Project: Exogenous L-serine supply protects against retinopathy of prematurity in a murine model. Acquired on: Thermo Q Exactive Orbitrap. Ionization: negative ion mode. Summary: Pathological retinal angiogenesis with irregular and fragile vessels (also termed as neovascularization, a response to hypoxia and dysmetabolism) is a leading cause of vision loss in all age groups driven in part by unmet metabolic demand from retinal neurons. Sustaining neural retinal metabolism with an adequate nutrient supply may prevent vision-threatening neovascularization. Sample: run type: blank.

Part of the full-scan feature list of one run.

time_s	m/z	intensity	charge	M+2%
117	192.0514	1.3e4	-	-
117	143.0471	1.2e4	-	-
117	145.0190	1.1e4	-	-
117	124.0390	9.1e3	-	-
118	94.9629	3.1e4	-	-
118	133.9982	2.3e4	-	-
118	83.0104	1.5e4	-	-
118	141.0291	1.5e4	-	-
118	148.0866	1.4e4	-	-
118	280.0942	1.3e4	-	-
118	109.0192	1.1e4	-	-
118	180.0402	1.1e4	-	-
118	905.8854	9.2e3	-	-
118	283.3495	8.8e3	-	-
120	221.7869	2.2e4	-	-
120	84.4573	2.0e4	-	-
120	136.0138	1.9e4	-	-
120	239.0676	1.8e4	-	-
120	254.1037	1.7e4	-	-
120	158.0584	1.5e4	-	-
120	100.6542	1.5e4	-	-
120	248.1142	1.3e4	-	-
120	271.0939	1.1e4	-	-
120	252.0881	1.1e4	-	-
120	629.0858	1.1e4	-	-
120	488.9610	1.1e4	-	-
120	573.8453	1.1e4	-	-
121	232.1192	1.7e4	-	-
121	183.0299	1.7e4	-	-
121	83.0432	1.6e4	-	-
121	93.0194	1.6e4	-	-
121	209.0569	1.4e4	-	-
121	82.9529	1.4e4	-	-
121	219.0988	1.2e4	-	-
121	238.1087	1.2e4	-	-
124	271.1304	1.3e4	-	-
124	245.0782	1.3e4	-	-
124	78.3651	1.2e4	-	-
124	194.0671	1.2e4	-	-
125	162.0407	1.7e4	-	-
125	91.0446	1.5e4	-	-
125	92.0129	1.5e4	-	-
125	265.1198	1.4e4	-	-
125	102.0085	1.3e4	-	-
125	209.0821	1.3e4	-	-
125	211.0805	1.3e4	-	-
125	186.0852	1.2e4	-	-
125	134.0081	1.2e4	-	-
125	145.0822	1.0e4	-	-
126	139.0692	1.2e4	-	-
126	117.9273	1.2e4	-	-
126	238.0916	1.1e4	-	-
128	101.0595	1.4e4	-	-
128	78.3335	1.1e4	-	-
129	146.0476	1.3e4	-	-
129	130.0271	1.3e4	-	-
129	277.0007	1.3e4	-	-
129	353.8617	1.2e4	-	-
129	279.5962	1.1e4	-	-
129	203.1037	1.0e4	-	-
130	258.0988	2.0e4	-	-
130	231.0876	1.4e4	-	-
130	280.1306	1.3e4	-	-
130	162.0852	1.1e4	-	-
130	125.0455	1.0e4	-	-
130	162.0533	9.5e3	-	-
130	213.0963	9.5e3	-	-
130	291.1102	9.5e3	-	-
132	125.8990	2.4e4	-	-
132	513.1640	2.3e4	-	-
132	221.0296	1.7e4	-	-
132	309.1520	1.5e4	-	-
132	201.0963	1.5e4	-	-
132	214.8315	1.3e4	-	-
132	323.1677	1.3e4	-	-
132	171.0298	1.2e4	-	-
132	682.8965	1.1e4	-	-
132	271.1305	1.1e4	-	-
133	78.3640	2.0e4	-	-
133	91.0129	1.4e4	-	-
133	121.0030	1.4e4	-	-
133	256.1195	1.4e4	-	-
133	91.0128	1.2e4	-	-
133	129.0318	1.2e4	-	-
133	462.1885	1.1e4	-	-
133	308.1257	8.4e3	-	-
134	94.9965	2.6e4	-	-
134	284.1256	1.7e4	-	-
134	273.1096	1.7e4	-	-
134	103.0289	1.6e4	-	-
134	221.7891	1.6e4	-	-
134	100.9844	1.4e4	-	-
134	258.1100	1.3e4	-	-
134	276.0993	1.3e4	-	-
134	82.0479	1.3e4	-	-
134	131.0078	1.2e4	-	-
134	145.0190	9.0e3	-	-
136	117.9273	1.2e4	-	-
136	573.8210	1.2e4	-	-
136	72.0078	1.1e4	-	-
137	244.0942	1.4e4	-	-
137	244.1023	1.1e4	-	-
138	183.0103	1.5e4	-	-
138	176.9279	1.3e4	-	-
140	471.1172	1.6e4	-	-
140	212.8336	1.3e4	-	-
142	84.4568	1.8e4	-	-
142	263.1041	1.7e4	-	-
142	337.8973	1.3e4	-	-
142	271.0940	1.3e4	-	-
142	192.0515	1.2e4	-	-
142	283.1766	1.1e4	-	-
143	111.0380	1.9e4	-	-
143	78.3641	1.8e4	-	-
143	88.4655	1.7e4	-	-
143	258.0987	1.7e4	-	-
143	239.0676	1.5e4	-	-
143	119.0390	1.4e4	-	-
143	255.3057	1.2e4	-	-
143	204.0958	1.0e4	-	-
143	105.7403	9.2e3	-	-
143	69.8723	8.7e3	-	-
145	311.2947	1.8e4	-	-
145	313.1745	1.8e4	-	-
145	156.0302	1.8e4	-	-
145	202.1085	1.8e4	-	-
145	204.0514	1.7e4	-	-
145	108.0464	1.5e4	-	-
145	131.0620	1.2e4	-	-
146	139.0057	1.7e4	-	-
146	167.0350	1.4e4	-	-
146	209.0568	1.3e4	-	-
146	91.7180	1.2e4	-	-
146	187.1668	1.0e4	-	-
146	201.0962	1.0e4	-	-
149	153.0768	2.3e4	-	-
149	148.0866	1.4e4	-	-
149	78.3332	1.1e4	-	-
150	203.0674	2.1e4	-	-
150	217.0913	1.6e4	-	-
151	826.3099	9.5e3	-	-
153	195.9045	1.5e4	-	-
153	101.0596	1.3e4	-	-
154	134.0458	2.8e4	-	-
154	235.0726	1.6e4	-	-
154	227.0927	1.5e4	-	-
154	291.1103	1.2e4	-	-
154	256.1193	1.2e4	-	-
155	149.0342	2.1e4	-	-
155	109.0599	1.5e4	-	-
155	91.0126	1.5e4	-	-
155	247.0939	1.4e4	-	-
155	209.0820	1.4e4	-	-
155	87.0439	1.4e4	-	-
155	145.0141	1.3e4	-	-
155	115.0751	1.3e4	-	-
155	242.0785	1.2e4	-	-
155	157.0586	1.1e4	-	-
157	83.0104	2.2e4	-	-
157	219.0987	1.8e4	-	-
157	117.0275	1.4e4	-	-
157	69.8990	1.4e4	-	-
157	132.0296	1.3e4	-	-
157	279.5955	1.2e4	-	-
157	194.0671	1.2e4	-	-
157	145.0825	8.8e3	-	-
158	121.0268	2.0e4	-	-
158	256.0831	1.3e4	-	-
158	91.0129	1.2e4	-	-
159	221.1032	1.6e4	-	-
159	126.0659	1.6e4	-	-
159	231.0877	1.4e4	-	-
159	186.0852	1.4e4	-	-
159	161.0536	1.4e4	-	-
159	283.1303	1.3e4	-	-
159	121.0282	1.2e4	-	-
159	905.8789	1.0e4	-	-
161	82.9529	1.3e4	-	-
161	162.0489	9.6e3	-	-
162	233.9232	1.7e4	-	-
162	280.0942	1.4e4	-	-
162	327.1898	1.3e4	-	-
162	73.0283	1.1e4	-	-
162	92.0129	1.1e4	-	-
162	197.9927	1.1e4	-	-
162	265.1199	9.9e3	-	-
163	109.0030	1.5e4	-	-
163	238.0723	1.5e4	-	-
163	83.0432	1.5e4	-	-
163	682.9212	1.3e4	-	-
163	74.0235	1.3e4	-	-
163	69.8987	1.3e4	-	-
163	214.8317	1.2e4	-	-
163	183.0300	1.2e4	-	-
163	283.1770	1.0e4	-	-
163	235.9527	9.4e3	-	-
165	309.1731	2.6e4	-	-
165	134.9717	1.4e4	-	-
165	293.1784	1.4e4	-	-
165	232.1193	1.3e4	-	-
165	245.0783	1.2e4	-	-
165	117.9273	9.8e3	-	-
166	132.0319	9.4e3	-	-
169	221.7917	1.5e4	-	-
170	277.1835	3.5e4	-	-
170	278.1786	3.3e4	-	-
170	134.8634	2.4e4	-	-
170	233.1536	2.4e4	-	-
170	297.2425	2.3e4	-	-
170	129.0318	1.4e4	-	-
170	185.0650	1.4e4	-	-
170	188.0645	1.3e4	-	-
170	573.8175	1.3e4	-	-
170	462.1847	1.3e4	-	-
170	247.0939	1.2e4	-	-
171	277.1437	3.5e4	-	-
171	223.7971	1.2e4	-	-
173	182.0557	1.4e4	-	-
173	196.9708	1.2e4	-	-
173	108.0464	1.1e4	-	-
175	176.0195	3.1e4	-	-
175	301.2162	2.5e4	-	-
175	252.0723	2.4e4	-	-
175	447.1335	2.4e4	-	-
175	194.9724	1.9e4	-	-
175	449.1485	1.5e4	-	-
175	91.0128	1.2e4	-	-
175	130.0271	1.1e4	-	-
176	385.1776	3.8e4	-	-
176	269.2113	3.7e4	-	-
176	355.1672	3.6e4	1	-
176	163.1114	2.4e4	-	-
176	277.0006	2.3e4	-	-
176	99.0010	2.1e4	-	-
176	225.1849	1.6e4	-	-
176	313.1800	1.5e4	-	-
178	107.9329	3.1e4	-	-
178	249.1485	2.5e4	-	-
178	83.0374	2.1e4	-	-
178	235.9740	1.8e4	-	-
178	78.3635	1.8e4	-	-
178	293.2654	1.7e4	-	-
178	209.1535	1.7e4	-	-
178	125.0536	1.7e4	-	-
178	240.0581	1.6e4	-	-
178	115.9382	1.3e4	-	-
178	226.0916	1.2e4	-	-
178	353.8614	1.1e4	-	-
178	143.0812	1.1e4	-	-
178	210.9244	1.0e4	-	-
179	248.0787	3.5e4	-	-
179	271.9621	3.2e4	-	-
179	207.1376	2.7e4	-	-
179	271.2269	2.6e4	-	-
179	295.1541	2.1e4	-	-
179	208.9261	2.1e4	-	-
179	197.1534	1.6e4	-	-
179	255.1585	1.6e4	-	-
179	204.9334	1.3e4	-	-
182	92.0323	3.8e4	-	-
182	246.9341	3.5e4	-	-
182	271.9539	3.0e4	-	-
182	166.9771	2.8e4	-	-
182	187.1326	2.1e4	-	-
182	138.0182	1.8e4	-	-
182	232.1193	1.6e4	-	-
182	323.1675	1.6e4	-	-
182	135.9437	1.5e4	-	-
183	132.0278	1.1e4	-	-
183	131.0078	1.0e4	-	-
185	130.9298	2.4e4	-	-
185	121.0030	1.5e4	-	-
185	132.0828	1.1e4	-	-
186	261.0483	2.9e4	-	-
186	349.9809	2.8e4	-	-
186	88.4664	2.1e4	-	-
186	173.0567	2.1e4	-	-
186	279.1103	1.7e4	-	-
186	115.5470	1.7e4	-	-
186	100.6542	1.6e4	-	-
186	217.1083	1.5e4	-	-
186	201.0962	1.5e4	-	-
186	195.0875	1.4e4	-	-
186	144.0189	1.4e4	-	-
186	148.0866	1.3e4	-	-
186	221.1032	1.3e4	-	-
186	120.0315	1.2e4	-	-
186	271.1305	1.2e4	-	-
186	178.0972	1.1e4	-	-
186	145.0189	1.1e4	-	-
186	281.1146	9.1e3	-	-
187	68.9945	3.5e4	-	-
187	173.0237	2.5e4	-	-
187	150.0077	1.4e4	-	-
187	169.1220	1.4e4	-	-
187	166.0971	1.3e4	-	-
187	228.0991	1.1e4	-	-
189	213.1484	1.3e4	-	-
189	333.2063	1.1e4	-	-
189	311.2944	9.5e3	-	-
190	315.1957	2.3e4	-	-
190	153.0292	1.3e4	-	-
190	682.8808	1.0e4	-	-
191	109.9407	2.7e4	-	-
191	241.9775	2.6e4	-	-
191	220.1001	2.3e4	-	-
191	183.0103	1.6e4	-	-
191	125.0454	9.4e3	-	-
193	320.8650	1.5e4	-	-
193	165.0179	1.2e4	-	-
193	132.9280	1.1e4	-	-
194	155.1062	2.0e4	-	-
194	84.4572	1.9e4	-	-
194	141.0291	1.8e4	-	-
194	97.0031	1.5e4	-	-
194	112.0139	1.2e4	-	-
194	82.0479	1.1e4	-	-
196	255.3060	9.0e3	-	-
198	159.1012	2.0e4	-	-
198	199.1327	2.0e4	-	-
198	173.1169	1.9e4	-	-
198	284.1255	1.6e4	-	-
198	233.9183	1.5e4	-	-
198	173.0567	1.3e4	-	-
198	93.0195	1.1e4	-	-
198	91.0128	1.0e4	-	-
199	396.8640	1.2e4	-	-
200	331.1905	1.9e4	-	-
200	311.2944	1.5e4	-	-
200	87.0439	1.5e4	-	-
200	127.8959	1.4e4	-	-
200	277.0007	1.4e4	-	-
200	204.9335	1.4e4	-	-
200	109.0030	1.1e4	-	-
200	280.1307	1.0e4	-	-
202	185.1169	3.5e4	-	-
202	125.8990	3.2e4	-	-
202	237.1121	2.5e4	-	-
202	214.8316	2.3e4	-	-
202	155.0700	1.8e4	-	-
202	233.9835	1.4e4	-	-
202	134.0075	1.3e4	-	-
202	353.8608	1.1e4	-	-
202	682.9159	1.1e4	-	-
202	227.1278	9.7e3	-	-
202	162.0488	9.3e3	-	-
203	109.0190	1.1e4	-	-
204	117.9273	1.3e4	-	-
204	294.1100	1.1e4	-	-
204	132.0311	9.1e3	-	-
204	130.0271	7.4e3	-	-
206	212.8335	2.4e4	-	-
206	205.8313	1.8e4	-	-
206	83.0103	1.5e4	-	-
206	107.0601	1.4e4	-	-
206	198.8637	1.4e4	-	-
206	239.0676	1.1e4	-	-
206	201.0962	9.2e3	-	-
207	310.9011	3.7e4	-	-
207	178.9824	2.2e4	-	-
207	221.0295	1.7e4	-	-
207	199.0058	1.3e4	-	-
207	293.8902	1.3e4	-	-
208	203.8332	2.3e4	-	-
208	370.8678	1.4e4	-	-
208	101.0596	1.2e4	-	-
210	256.9601	1.9e4	-	-
210	165.0544	1.5e4	-	-
211	234.9204	1.6e4	-	-
211	208.9334	1.5e4	-	-
211	187.1075	1.2e4	-	-
211	273.1097	9.1e3	-	-
212	96.9684	8.2e3	-	-
212	826.2799	7.6e3	-	-
214	100.6548	1.3e4	-	-
214	682.8864	1.1e4	-	-
215	150.0005	3.6e4	-	-
215	169.9694	2.1e4	-	-
215	197.9926	1.7e4	-	-
215	137.0230	1.6e4	-	-
215	217.0912	1.2e4	-	-
215	334.9374	1.1e4	-	-
215	146.0476	1.0e4	-	-
215	323.1676	9.8e3	-	-
216	90.9702	1.1e4	-	-
216	167.9342	1.1e4	-	-
216	629.0824	1.1e4	-	-
218	129.0543	1.6e4	-	-
218	121.9892	1.5e4	-	-
218	221.1032	1.4e4	-	-
218	93.0195	1.2e4	-	-
218	69.8992	1.1e4	-	-
218	139.0693	8.9e3	-	-
219	156.9429	3.4e4	-	-
219	134.9717	2.4e4	-	-
219	176.9280	1.8e4	-	-
219	235.9525	1.7e4	-	-
219	121.0282	1.5e4	-	-
219	335.9013	1.4e4	-	-
219	74.0235	1.3e4	-	-
